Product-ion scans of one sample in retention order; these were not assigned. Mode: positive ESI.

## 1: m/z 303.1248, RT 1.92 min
Peak m/z: 111.120 125.095 131.002 137.059 141.020 147.121 181.053 181.072 187.930 207.057 210.064 217.076 225.104 234.020 236.995 238.016 264.163 264.263 266.052 273.120 277.065 297.013
norm. int.: 24 31 11 100 19 27 28 25 22 19 32 26 33 21 19 14 38 32 8 21 22 34

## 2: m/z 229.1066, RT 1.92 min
Peak m/z: 93.072 97.971 107.952 140.039 142.974 145.955 146.954 147.060 149.068 151.038 155.110 163.942 181.950 186.954 187.099 198.087 204.962 207.097 207.138 213.074 216.141 224.916
norm. int.: 36 51 49 53 35 52 39 40 53 43 41 49 40 100 38 41 100 59 54 38 49 50

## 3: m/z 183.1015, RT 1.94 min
Peak m/z: 75.015 84.080 97.065 97.968 99.933 99.971 113.964 116.967 125.060 137.099 141.091 141.959 143.968 143.995 147.077 155.105 159.967 161.970 165.092 177.992 181.069 183.099
norm. int.: 32 29 31 75 34 35 32 31 37 37 31 86 34 31 31 36 52 32 76 39 37 100

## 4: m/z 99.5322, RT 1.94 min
Peak m/z: 79.018 87.505 88.023 90.526 99.533
norm. int.: 100 53 53 50 42

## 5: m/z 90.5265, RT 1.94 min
Peak m/z: 78.977 79.019 79.044 88.022
norm. int.: 47 100 7 51

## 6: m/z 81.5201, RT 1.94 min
Peak m/z: 79.019 79.489
norm. int.: 100 64

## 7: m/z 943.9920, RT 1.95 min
Peak m/z: 329.059 340.045 358.054 368.845 377.008 404.110 480.488 486.931 494.093 496.982 515.144 529.444 607.056 620.174 653.897 666.486 685.195 733.955 759.564 769.988 813.053 943.979
norm. int.: 15 17 19 13 21 19 20 15 13 14 17 17 16 14 14 17 14 16 17 18 15 100

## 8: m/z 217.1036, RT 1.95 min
Peak m/z: 97.063 99.081 101.058 107.911 120.989 133.973 152.079 153.094 156.108 156.997 165.096 166.080 179.037 181.090 183.105 187.916 196.089 197.972 199.094 199.134 214.014 214.104
norm. int.: 64 62 81 75 77 91 57 78 87 83 83 100 68 96 65 67 97 57 70 74 42 96

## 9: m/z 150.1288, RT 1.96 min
Peak m/z: 88.016 89.057 94.081 97.993 104.002 108.904 110.007 116.975 117.001 118.009 121.026 125.097 131.931 131.970 132.005 134.114 134.940 135.109 138.043 146.003 147.044 150.128
norm. int.: 3 2 4 4 5 2 4 4 5 5 3 4 4 4 13 4 3 9 4 4 2 100

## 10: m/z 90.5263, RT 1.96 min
Peak m/z: 79.016 88.021 89.014
norm. int.: 100 55 50

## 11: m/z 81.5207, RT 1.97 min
Peak m/z: 79.019
norm. int.: 100

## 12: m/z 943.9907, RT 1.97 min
Peak m/z: 285.150 339.946 379.020 441.174 448.971 503.865 532.044 546.970 574.996 586.029 608.425 643.945 667.607 669.341 673.725 679.907 743.492 749.980 764.063 806.150 827.188 943.984
norm. int.: 17 25 19 16 19 21 16 18 15 18 16 15 18 17 15 23 15 20 15 14 18 100

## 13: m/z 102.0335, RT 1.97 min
Peak m/z: 79.016 84.949 88.023 91.031 97.030
norm. int.: 35 26 100 32 35

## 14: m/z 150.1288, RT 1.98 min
Peak m/z: 81.073 86.990 93.074 105.972 108.964 108.991 110.007 113.964 126.999 129.021 129.043 132.004 134.084 135.102 136.073 137.068 140.081 141.060 146.034 150.128
norm. int.: 3 3 4 3 2 3 4 3 4 4 3 13 4 3 4 3 3 3 2 100

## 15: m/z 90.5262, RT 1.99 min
Peak m/z: 79.016 79.526 88.023 88.531
norm. int.: 12 28 59 100

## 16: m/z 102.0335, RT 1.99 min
Peak m/z: 79.017 79.889 84.960 88.024 90.932 91.026 97.030 100.030
norm. int.: 100 5 28 34 4 31 17 17

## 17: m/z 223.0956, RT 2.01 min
Peak m/z: 117.072 137.983 139.054 147.109 149.117 154.051 159.119 163.115 167.073 168.071 172.110 179.106 182.965 182.986 191.047 197.080 199.074 207.100 211.046 212.070 212.091 223.095
norm. int.: 7 7 8 8 9 9 8 7 7 8 8 7 8 8 12 7 9 15 9 10 8 100

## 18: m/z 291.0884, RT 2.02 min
Peak m/z: 102.125 123.047 139.037 147.044 153.045 153.092 183.218 189.069 199.080 209.122 217.046 218.074 227.085 228.127 231.052 233.135 241.047 247.107 249.163 267.170 268.992 274.141
norm. int.: 43 81 100 52 63 47 37 45 42 49 48 58 45 48 47 42 37 37 50 53 39 41

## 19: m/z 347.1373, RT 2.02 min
Peak m/z: 121.061 152.148 153.053 155.031 167.007 175.123 181.048 185.080 186.085 199.063 215.069 229.014 243.090 249.000 253.017 258.034 273.104 289.149 299.112 305.089 305.239 345.161
norm. int.: 22 15 44 19 19 16 15 100 32 20 18 16 18 18 18 22 20 20 15 16 17 17

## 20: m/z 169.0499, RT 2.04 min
Peak m/z: 109.028 110.007 110.068 128.026 128.955 133.067 141.057 146.024 146.044 147.070 148.018 149.053 150.029 150.061 150.090 151.986 169.052
norm. int.: 22 19 27 35 20 18 27 27 35 11 25 25 29 75 26 20 100

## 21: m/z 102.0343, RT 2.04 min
Peak m/z: 79.019 84.964 88.024 91.017 97.031 99.937 100.031
norm. int.: 100 38 69 10 31 24 27

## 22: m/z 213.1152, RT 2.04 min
Peak m/z: 84.956 97.993 121.061 125.985 134.040 136.087 138.943 149.036 153.055 155.969 165.053 167.074 169.076 169.138 170.089 170.116 171.145 177.090 177.109 185.919 191.080 195.107
norm. int.: 62 59 64 59 48 49 55 48 48 52 70 63 48 46 57 100 71 65 63 49 51 60

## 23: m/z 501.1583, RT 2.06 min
Peak m/z: 115.048 176.963 181.093 207.063 210.107 223.132 228.178 237.120 238.117 265.047 278.853 289.136 313.052 317.090 391.059 402.093 410.142 415.175 428.175 429.057 446.213 501.162
norm. int.: 15 18 18 14 12 15 15 16 16 14 13 16 14 14 14 13 12 15 18 14 14 100

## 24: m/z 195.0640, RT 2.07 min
Peak m/z: 99.044 99.085 107.051 107.084 109.959 112.926 113.939 126.072 132.968 136.074 138.060 154.967 154.994 159.099 162.988 174.066 177.125 179.040 179.189 180.034 184.008 195.062
norm. int.: 94 94 67 64 41 76 77 38 100 95 85 76 36 77 86 61 23 97 44 53 83 73

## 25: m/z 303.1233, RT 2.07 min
Peak m/z: 137.060 138.058 151.079 181.064 183.099 199.029 208.130 225.099 239.153 243.118 256.164 258.085 259.058 263.077 270.063 270.086 278.963 284.042 284.115 285.161 287.112 293.068
norm. int.: 100 26 41 37 28 38 43 25 29 29 28 32 28 27 31 39 26 34 27 38 28 25

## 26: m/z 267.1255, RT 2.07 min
Peak m/z: 81.083 113.966 136.919 139.040 166.054 176.067 180.181 191.111 202.076 207.052 208.098 218.053 225.122 233.077 233.126 239.049 241.090 245.028 246.047 249.104 249.138 264.163
norm. int.: 88 82 53 67 61 58 68 66 76 53 62 100 72 57 57 100 78 53 55 57 63 66

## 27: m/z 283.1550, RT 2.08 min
Peak m/z: 99.040 133.081 141.060 151.040 154.084 177.008 183.078 187.077 190.075 199.013 204.070 207.152 208.072 218.880 223.095 234.986 236.101 241.059 260.151 265.044 265.131 265.248
norm. int.: 49 44 46 43 45 35 33 44 48 40 44 56 40 40 100 41 44 43 47 47 40 40

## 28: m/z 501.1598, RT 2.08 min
Peak m/z: 80.947 129.102 137.060 179.016 184.059 195.007 205.052 223.096 225.041 225.112 256.068 257.063 259.132 283.123 299.054 299.145 317.073 323.147 335.003 342.987 373.057 501.159
norm. int.: 28 32 29 31 38 26 28 38 30 56 28 26 31 30 28 42 34 27 31 38 28 100

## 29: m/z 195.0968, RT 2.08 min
Peak m/z: 109.957 110.072 113.095 137.057 138.058 153.026 153.953 166.031 167.043 170.965 172.978 174.999 175.028 176.070 176.971 177.088 178.813 185.109 193.075
norm. int.: 61 74 68 89 80 80 86 77 100 77 97 89 79 56 30 59 36 98 88

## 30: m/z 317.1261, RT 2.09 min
Peak m/z: 107.079 149.058 160.055 167.074 175.070 188.014 194.056 197.080 203.070 205.049 206.085 207.138 209.078 227.097 236.138 237.081 253.077 271.046 281.104 282.116 298.036 307.119
norm. int.: 42 100 47 42 35 44 66 50 38 44 38 42 73 52 53 53 46 42 42 54 39 35

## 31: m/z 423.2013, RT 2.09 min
Peak m/z: 119.051 139.040 144.119 147.005 160.067 183.099 207.075 207.106 223.092 224.101 225.111 225.158 249.079 255.038 283.083 291.086 291.096 351.024 365.112 368.424 393.104 399.022
norm. int.: 22 18 22 23 26 21 18 19 88 18 100 19 25 20 23 21 19 19 32 21 18 18

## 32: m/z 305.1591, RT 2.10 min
Peak m/z: 97.002 107.072 124.040 137.057 137.080 138.060 140.982 149.066 151.043 153.067 190.124 191.967 193.050 197.080 199.791 221.049 225.092 269.900 282.033 285.197 303.278 305.155
norm. int.: 6 5 6 17 4 6 5 5 6 7 5 6 4 5 4 7 4 4 5 4 6 100

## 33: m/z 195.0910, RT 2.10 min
Peak m/z: 92.002 92.966 110.066 128.015 135.051 138.069 150.090 151.094 155.071 164.070 173.046 183.038 195.089
norm. int.: 10 7 6 3 8 28 4 3 15 6 9 13 100

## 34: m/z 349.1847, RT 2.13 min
Peak m/z: 85.043 110.097 123.076 153.056 154.051 165.132 185.081 186.088 188.050 221.994 225.119 242.030 287.089 294.255 301.115 320.092 329.193 332.167 333.296 334.133 347.116 349.183
norm. int.: 16 15 16 15 13 12 71 24 19 14 19 13 13 13 13 19 13 15 13 17 15 100

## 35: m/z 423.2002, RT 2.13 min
Peak m/z: 137.059 139.040 143.110 151.031 155.071 158.062 161.005 165.045 167.074 195.082 221.097 223.094 224.100 225.112 227.094 273.081 280.094 281.138 284.713 291.080 295.163 383.096
norm. int.: 11 23 10 10 13 14 12 11 12 11 11 100 35 19 10 10 11 12 14 16 12 10

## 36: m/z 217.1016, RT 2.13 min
Peak m/z: 84.960 125.111 127.074 130.088 137.096 138.065 144.083 153.096 159.107 164.106 165.094 170.157 181.088 183.101 194.077 197.068 199.096 199.123 201.116 204.047 208.975 217.102
norm. int.: 41 31 48 35 37 35 72 37 44 39 43 58 34 100 32 57 31 37 88 43 34 85

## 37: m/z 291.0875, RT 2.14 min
Peak m/z: 91.051 109.095 113.135 123.039 132.077 139.039 140.048 147.055 153.059 159.114 161.099 165.050 165.091 170.058 179.064 199.091 206.108 217.055 224.092 251.099 281.024 291.088
norm. int.: 29 25 27 27 26 100 30 32 40 36 34 34 31 25 26 25 41 33 30 35 31 51

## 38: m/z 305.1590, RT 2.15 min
Peak m/z: 113.057 115.072 125.097 137.058 138.062 139.068 190.077 215.089 220.109 235.044 235.090 241.087 241.149 242.111 249.141 251.181 259.131 273.120 279.096 287.139 303.198 305.155
norm. int.: 5 6 6 21 16 5 7 6 6 5 6 14 5 6 5 6 5 5 5 6 5 100

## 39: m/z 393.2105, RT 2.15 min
Peak m/z: 115.091 115.991 123.040 139.105 167.076 181.045 195.095 211.184 223.089 225.080 239.144 253.090 264.152 271.150 303.086 325.200 329.192 360.147 373.207 377.177 391.169 393.211
norm. int.: 10 9 9 10 18 12 17 9 10 11 12 11 14 9 17 10 9 10 10 9 10 100

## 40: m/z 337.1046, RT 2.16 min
Peak m/z: 99.077 105.030 136.077 137.061 149.017 158.984 159.127 166.059 205.038 205.089 206.056 223.096 231.055 241.105 251.089 289.105 291.859 302.093 311.136 335.156 335.188 337.104
norm. int.: 20 18 21 20 24 23 28 30 23 25 23 44 28 18 28 23 21 26 26 19 22 100

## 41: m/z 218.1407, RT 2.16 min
Peak m/z: 119.086 125.095 127.048 127.076 127.115 127.983 135.079 141.058 143.070 144.079 145.084 147.031 156.997 158.041 161.071 168.998 171.095 183.101 195.046 199.128 201.081 201.112
norm. int.: 28 53 28 49 42 31 34 37 41 72 35 31 46 35 34 37 35 100 78 35 40 61

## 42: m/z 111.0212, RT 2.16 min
Peak m/z: 79.018 87.006 88.021 89.001 96.005 97.004 97.030 98.008 99.016 100.012 100.036 101.010 101.122 102.019 102.041 109.020
norm. int.: 58 57 55 59 61 52 51 48 60 45 52 43 13 56 74 100

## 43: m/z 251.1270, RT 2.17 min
Peak m/z: 99.079 115.033 125.006 152.040 157.102 162.933 163.019 167.041 169.014 191.100 193.083 206.088 207.077 209.038 209.119 211.060 211.092 227.022 228.073 235.114 239.070 251.127
norm. int.: 19 17 28 23 15 20 15 25 18 21 23 24 14 19 23 17 17 27 21 21 22 100

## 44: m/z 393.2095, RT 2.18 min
Peak m/z: 139.112 167.069 183.097 191.105 195.089 221.085 225.122 239.113 261.016 270.171 281.111 285.113 293.143 316.102 329.164 333.293 345.198 347.087 347.306 354.231 391.252 393.207
norm. int.: 10 14 13 11 25 11 14 11 11 13 13 11 12 11 11 12 12 11 17 11 17 100

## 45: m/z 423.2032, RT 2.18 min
Peak m/z: 139.037 153.072 163.039 165.058 169.050 183.078 184.086 195.082 199.086 223.095 224.105 225.108 231.067 237.114 252.040 252.131 287.116 291.082 292.086 313.081 347.094 421.186
norm. int.: 42 18 22 25 15 21 17 16 15 100 18 16 20 33 20 17 18 43 14 24 16 15

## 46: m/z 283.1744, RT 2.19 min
Peak m/z: 93.068 115.076 133.085 171.103 177.111 178.117 201.070 214.028 214.084 218.089 223.093 225.108 225.212 238.065 250.066 259.052 262.097 266.020 267.109 267.144 272.059 281.149
norm. int.: 28 27 100 38 77 52 28 40 32 38 76 31 30 30 27 31 27 32 33 30 30 47

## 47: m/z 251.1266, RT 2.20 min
Peak m/z: 96.081 97.991 99.046 123.042 123.080 160.982 162.971 187.028 192.072 194.141 199.030 205.078 209.070 213.048 216.127 227.022 232.080 235.197 236.074 237.074 240.127 251.125
norm. int.: 13 16 12 14 12 10 8 11 13 12 9 10 14 8 9 9 13 9 20 17 11 100

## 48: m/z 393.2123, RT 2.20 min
Peak m/z: 89.070 137.059 149.021 167.036 207.043 209.079 213.112 217.076 219.013 223.097 223.152 237.019 243.022 251.061 267.177 269.038 294.128 332.110 350.208 369.101 377.155 393.209
norm. int.: 12 7 21 8 8 7 10 7 7 11 8 9 8 7 7 7 8 8 11 7 8 100

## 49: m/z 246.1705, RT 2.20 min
Peak m/z: 125.097 125.987 132.027 135.007 161.066 184.140 190.086 193.116 195.040 195.074 197.119 199.122 203.014 209.144 217.041 218.101 227.120 227.157 232.755 236.049 242.170 246.171
norm. int.: 50 36 40 39 41 36 51 49 53 53 51 35 36 34 50 40 47 34 54 44 40 100

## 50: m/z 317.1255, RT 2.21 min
Peak m/z: 102.095 115.040 129.050 133.051 149.059 150.064 162.068 201.116 203.034 209.078 211.086 227.081 235.096 241.100 254.037 267.063 270.165 281.102 287.072 301.119 308.114 315.275
norm. int.: 43 21 27 21 27 27 31 21 25 100 24 31 25 23 21 21 23 24 24 23 23 27

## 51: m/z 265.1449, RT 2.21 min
Peak m/z: 109.041 118.973 135.039 153.053 155.073 175.114 193.055 199.791 208.113 209.081 209.125 215.063 219.930 224.988 225.089 229.123 231.203 234.017 239.052 249.135 252.135 255.028
norm. int.: 74 88 74 68 74 63 68 70 58 68 93 58 63 67 66 79 63 100 64 74 92 62

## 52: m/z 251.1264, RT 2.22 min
Peak m/z: 110.971 125.064 127.044 141.091 143.067 147.121 150.061 151.035 162.073 180.106 187.137 191.034 201.124 202.949 208.946 209.058 216.042 232.075 234.956 239.046 249.148 251.126
norm. int.: 18 15 19 11 12 16 15 15 12 16 11 13 13 14 10 14 17 12 13 12 15 100

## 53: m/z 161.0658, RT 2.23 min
Peak m/z: 84.973 97.063 104.899 114.090 117.985 120.032 120.941 124.993 125.055 126.065 129.066 137.988 139.054 142.960 143.072 143.959 148.030 151.045 151.988 155.021 159.064 161.064
norm. int.: 16 20 6 9 15 11 18 18 20 15 19 16 46 19 36 17 22 14 16 9 24 100

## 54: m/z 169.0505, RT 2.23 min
Peak m/z: 93.083 97.030 100.968 105.067 108.910 109.068 112.989 115.966 116.975 123.965 125.058 127.037 128.987 138.039 145.055 146.033 151.036 151.079 151.106 158.047 159.064 169.050
norm. int.: 26 23 25 26 25 29 41 23 28 29 22 30 22 32 37 22 26 25 23 24 40 100

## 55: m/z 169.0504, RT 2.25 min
Peak m/z: 105.069 109.963 113.962 120.998 123.082 124.040 126.092 126.970 128.030 128.969 130.008 133.099 134.938 141.054 141.091 142.062 143.062 146.102 151.040 151.076 167.065 169.050
norm. int.: 27 31 32 24 25 23 20 21 31 20 24 38 20 30 21 25 23 24 23 23 38 100

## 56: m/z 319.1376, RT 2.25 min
Peak m/z: 129.052 157.052 167.108 170.056 184.073 187.112 188.036 193.122 205.103 206.076 210.081 212.126 213.066 219.104 220.071 258.143 263.103 281.095 284.112 294.118 317.140 319.135
norm. int.: 14 13 12 12 15 13 12 12 17 15 12 11 11 25 12 12 12 13 11 14 12 100

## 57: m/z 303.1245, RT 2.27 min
Peak m/z: 81.919 91.055 121.101 122.034 132.098 137.060 138.062 151.077 175.044 179.074 182.064 187.044 189.006 191.072 211.136 213.091 221.064 233.065 260.020 273.108 277.055 283.154
norm. int.: 7 8 7 6 6 100 14 6 6 11 7 6 5 7 6 5 6 5 5 10 6 5

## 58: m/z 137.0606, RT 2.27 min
Peak m/z: 109.066 111.093 117.963 118.942 120.045 123.045 137.060
norm. int.: 40 39 65 23 100 32 97

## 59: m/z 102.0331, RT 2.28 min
Peak m/z: 79.018 79.078 79.957 87.988 88.022 91.024 92.093 97.030 100.031
norm. int.: 81 3 4 14 100 39 9 23 16

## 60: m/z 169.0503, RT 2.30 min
Peak m/z: 84.960 93.034 96.998 99.052 107.086 109.064 123.084 124.031 125.061 134.012 137.052 140.954 141.089 147.061 149.954 150.068 150.088 151.040 155.036 157.057 167.061 169.049
norm. int.: 22 46 22 21 23 25 28 25 43 30 21 21 25 30 26 25 21 26 26 22 31 100

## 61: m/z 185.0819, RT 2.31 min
Peak m/z: 101.060 125.062 125.111 127.073 139.079 139.968 140.105 143.868 143.959 145.936 148.937 151.040 153.057 154.065 155.105 163.963 166.082 167.146 169.081 169.105 172.037 185.081
norm. int.: 17 19 19 18 18 24 22 19 36 17 17 20 79 32 17 22 17 18 22 19 19 100

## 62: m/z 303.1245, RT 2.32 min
Peak m/z: 100.070 101.112 120.856 122.037 122.071 125.100 132.102 137.060 138.063 157.135 181.061 182.058 209.110 213.093 219.027 225.117 241.082 260.058 261.028 261.057 269.189 280.067
norm. int.: 9 8 9 7 8 8 7 100 22 7 8 10 9 12 8 8 10 8 8 8 8 8

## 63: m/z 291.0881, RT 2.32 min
Peak m/z: 85.034 124.047 129.091 136.080 139.042 147.044 151.038 151.055 153.053 165.056 205.098 223.027 229.069 235.261 251.074 256.170 257.136 269.044 269.083 273.079 282.099 289.142
norm. int.: 45 44 51 48 100 58 50 51 44 85 43 53 55 65 45 45 58 55 50 49 58 43

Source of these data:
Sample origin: Homo sapiens
Acquired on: maXis
Method: maXis Impact, ESI positive
Extract: ethanol-water (1:1)
Time: 4 months after first collection (Time2)
Material: phone surface swab
Data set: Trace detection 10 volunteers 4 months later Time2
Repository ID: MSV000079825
